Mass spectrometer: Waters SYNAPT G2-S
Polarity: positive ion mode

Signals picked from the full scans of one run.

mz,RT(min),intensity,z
543.325,21.20,3.2e2,-
240.235,21.20,4.1e2,-
319.289,21.20,3.8e2,-
335.345,21.20,3.2e2,-
282.284,21.20,3.0e2,-
364.322,21.20,3.0e2,-
560.341,21.20,2.9e2,-
505.278,21.20,3.7e2,-
727.433,21.20,2.6e2,-
102.970,21.22,2.9e2,-
150.117,21.22,2.7e2,-
330.338,21.23,4.0e2,-
337.361,21.23,3.8e2,-
351.907,21.23,3.4e2,-
386.750,21.23,3.0e2,-
312.328,21.23,2.9e2,-
468.393,21.24,4.9e2,-
1031.370,21.24,4.6e2,1
514.299,21.24,3.2e2,-
337.286,21.24,3.2e2,-
199.183,21.24,3.0e2,-
543.316,21.24,2.8e2,-
751.237,21.27,4.1e2,-
325.216,21.27,4.7e2,-
761.536,21.27,3.9e2,-
407.339,21.27,4.6e2,-
560.333,21.27,3.8e2,-
301.288,21.28,4.8e2,-
104.994,21.28,3.6e2,-
504.321,21.28,3.5e2,-
369.247,21.28,2.7e2,-
320.296,21.28,2.7e2,-
240.990,21.28,2.5e2,-
319.285,21.28,4.4e2,-
290.893,21.28,2.7e2,-
301.681,21.28,2.6e2,-
760.539,21.28,4.4e2,-
463.311,21.28,3.9e2,-
424.331,21.28,2.9e2,-
895.248,21.29,3.1e2,-
1032.363,21.29,2.8e2,-
477.268,21.29,2.9e2,-
342.726,21.29,3.0e2,-
327.376,21.29,2.8e2,-
557.449,21.29,2.7e2,-
504.329,21.30,5.0e2,-
503.285,21.30,3.2e2,-
429.286,21.30,2.6e2,-
129.104,21.32,4.9e2,-
461.279,21.32,4.5e2,-
331.719,21.32,3.9e2,-
526.436,21.32,2.6e2,-
653.409,21.32,3.1e2,-
448.259,21.32,4.5e2,-
292.143,21.33,4.0e2,-
950.309,21.33,3.1e2,-
805.548,21.34,4.8e2,1
407.340,21.34,4.5e2,-
308.711,21.34,2.6e2,-
337.362,21.34,4.3e2,-
503.307,21.34,3.3e2,-
341.269,21.35,3.9e2,-
463.249,21.35,3.5e2,-
558.327,21.35,3.2e2,-
337.288,21.35,3.0e2,-
369.245,21.35,2.7e2,-
360.365,21.35,4.5e2,-
504.430,21.35,2.9e2,-
482.407,21.35,2.8e2,-
325.217,21.36,4.2e2,-
198.161,21.36,3.1e2,-
514.294,21.36,2.7e2,-
571.320,21.36,2.6e2,-
512.425,21.37,3.2e2,-
334.343,21.37,2.6e2,-
314.885,21.39,3.7e2,-
505.328,21.39,3.6e2,-
950.284,21.39,4.7e2,-
916.217,21.39,4.4e2,1
556.447,21.39,3.8e2,-
139.125,21.40,3.2e2,-
761.516,21.40,4.8e2,-
951.299,21.41,3.8e2,-
262.984,21.42,4.9e2,-
503.428,21.42,4.8e2,-
421.242,21.42,2.7e2,-
514.298,21.43,4.7e2,1
330.258,21.43,4.6e2,-
309.329,21.43,2.6e2,-
325.215,21.43,4.4e2,-
504.326,21.43,3.6e2,-
866.208,21.43,2.9e2,-
1054.362,21.43,2.6e2,-
149.025,21.43,2.6e2,-
448.261,21.43,4.3e2,-
387.254,21.43,2.9e2,-
160.002,21.44,3.1e2,-
331.718,21.44,2.9e2,-
644.500,21.44,2.9e2,-
308.709,21.44,2.8e2,-
